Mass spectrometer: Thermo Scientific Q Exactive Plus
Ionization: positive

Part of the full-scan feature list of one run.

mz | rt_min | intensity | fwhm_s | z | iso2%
92.7311 | 12.23 | 1.1e6 | 3 | - | -
337.2517 | 12.23 | 1.0e6 | 3 | - | -
91.0540 | 12.23 | 9.7e5 | 5 | - | -
105.0694 | 12.23 | 9.1e5 | 5 | - | -
431.2754 | 12.23 | 8.3e5 | 5 | - | -
119.0852 | 12.23 | 6.3e5 | 5 | - | -
128.0617 | 12.23 | 5.9e5 | 3 | - | -
700.5956 | 12.23 | 5.8e5 | 3 | - | -
145.1008 | 12.23 | 5.5e5 | 4 | - | -
583.3552 | 12.23 | 4.9e5 | 5 | - | -
115.0539 | 12.23 | 4.7e5 | 4 | - | -
200.2368 | 12.25 | 2.9e6 | 5 | 1 | -
772.4290 | 12.25 | 5.5e5 | 5 | - | -
464.3132 | 12.25 | 5.2e5 | 5 | - | -
858.6065 | 12.26 | 3.7e6 | 2 | 1 | -
875.6325 | 12.26 | 3.0e6 | 2 | 1 | -
256.2630 | 12.26 | 2.4e6 | 3 | - | -
761.3004 | 12.26 | 1.3e6 | 2 | - | -
728.4012 | 12.26 | 7.1e5 | 5 | 1 | -
738.9050 | 12.26 | 6.8e5 | 4 | - | -
706.3895 | 12.26 | 5.5e5 | 6 | - | -
880.5882 | 12.26 | 5.4e5 | 3 | - | -
504.2393 | 12.27 | 4.1e6 | 5 | 1 | 19
472.3021 | 12.27 | 2.1e6 | 3 | - | -
728.1503 | 12.27 | 6.5e5 | 4 | - | -
273.1366 | 12.27 | 6.2e5 | 3 | - | -
717.3948 | 12.27 | 6.2e5 | 4 | - | -
695.3829 | 12.27 | 6.1e5 | 3 | - | -
424.2897 | 12.29 | 7.8e5 | 5 | - | -
662.3628 | 12.29 | 6.3e5 | 3 | - | -
673.3700 | 12.29 | 6.3e5 | 3 | - | -
695.1313 | 12.29 | 5.8e5 | 4 | - | -
684.1258 | 12.29 | 5.2e5 | 3 | - | -
847.4547 | 12.29 | 5.2e5 | 5 | - | -
409.1613 | 12.30 | 7.6e5 | 3 | - | -
121.0644 | 12.30 | 7.4e5 | 3 | - | -
832.7789 | 12.30 | 5.0e5 | 3 | - | -
302.2685 | 12.31 | 1.1e6 | 2 | - | -
332.3153 | 12.31 | 1.1e6 | 4 | - | -
339.2678 | 12.31 | 8.5e5 | 3 | - | -
258.2789 | 12.31 | 7.8e5 | 5 | - | -
788.4185 | 12.31 | 5.8e5 | 5 | 3 | -
803.0930 | 12.31 | 5.7e5 | 3 | 3 | -
773.7434 | 12.31 | 5.1e5 | 4 | 3 | -
375.2890 | 12.32 | 2.4e6 | 3 | - | -
244.2633 | 12.32 | 1.6e6 | 4 | - | -
729.7170 | 12.32 | 1.1e6 | 3 | 3 | -
488.2446 | 12.32 | 1.1e6 | 3 | - | -
744.3925 | 12.32 | 9.8e5 | 4 | 3 | -
304.2841 | 12.32 | 8.4e5 | 2 | - | -
759.0675 | 12.32 | 7.0e5 | 4 | 3 | -
399.3252 | 12.32 | 7.0e5 | 3 | - | -
793.4125 | 12.32 | 5.9e5 | 4 | - | -
778.7372 | 12.32 | 5.6e5 | 5 | - | -
256.5354 | 12.34 | 1.2e6 | 2 | - | -
700.3664 | 12.34 | 1.1e6 | 3 | 3 | -
685.6912 | 12.34 | 1.0e6 | 4 | 3 | -
715.0422 | 12.34 | 9.7e5 | 4 | 3 | -
399.1069 | 12.34 | 8.3e5 | 3 | - | -
193.0492 | 12.34 | 7.0e5 | 6 | - | -
646.4721 | 12.34 | 6.0e5 | 6 | 1 | -
417.3355 | 12.34 | 5.9e5 | 9 | - | -
749.0525 | 12.34 | 5.9e5 | 3 | 3 | -
734.3782 | 12.34 | 5.8e5 | 3 | 3 | -
763.7273 | 12.34 | 5.4e5 | 2 | 3 | -
316.2843 | 12.35 | 4.2e6 | 3 | 1 | -
671.0160 | 12.35 | 1.1e6 | 4 | 3 | -
641.6654 | 12.35 | 1.1e6 | 3 | 3 | -
656.3409 | 12.35 | 1.1e6 | 3 | 3 | -
719.7016 | 12.35 | 7.8e5 | 4 | 3 | -
909.4552 | 12.35 | 7.3e5 | 4 | 2 | -
690.3517 | 12.35 | 7.1e5 | 5 | 3 | -
705.0268 | 12.35 | 6.5e5 | 5 | 3 | -
602.4464 | 12.35 | 6.4e5 | 6 | 1 | -
931.4678 | 12.35 | 5.5e5 | 4 | 2 | -
690.4984 | 12.35 | 5.4e5 | 5 | - | -
953.9826 | 12.35 | 5.3e5 | 3 | - | -
541.3935 | 12.36 | 2.0e6 | 7 | 1 | -
572.3993 | 12.36 | 1.2e6 | 9 | 1 | 36
865.4289 | 12.36 | 1.2e6 | 4 | 2 | -
453.3051 | 12.36 | 1.1e6 | 6 | 1 | -
887.4418 | 12.36 | 9.3e5 | 3 | 2 | -
675.6762 | 12.36 | 8.0e5 | 5 | 3 | -
627.3253 | 12.36 | 7.3e5 | 3 | - | -
661.0003 | 12.36 | 6.2e5 | 3 | 3 | -
420.3054 | 12.36 | 5.3e5 | 4 | 2 | -
111.5215 | 12.36 | 5.1e5 | 7 | - | -
825.4251 | 12.38 | 2.1e6 | 3 | 1 | 14
799.3895 | 12.38 | 2.0e6 | 4 | 2 | -
761.3013 | 12.38 | 1.7e6 | 3 | 1 | -
821.4025 | 12.38 | 1.5e6 | 3 | 2 | -
843.4157 | 12.38 | 1.3e6 | 3 | 2 | -
591.3166 | 12.38 | 1.1e6 | 4 | 1 | -
442.3185 | 12.38 | 9.7e5 | 4 | 2 | -
597.6392 | 12.38 | 9.3e5 | 3 | 3 | -
612.3150 | 12.38 | 8.0e5 | 5 | - | -
631.6494 | 12.38 | 7.9e5 | 3 | 3 | -
214.2525 | 12.38 | 7.9e5 | 7 | - | -
568.2883 | 12.38 | 7.8e5 | 3 | - | -
583.2989 | 12.38 | 7.6e5 | 2 | - | -
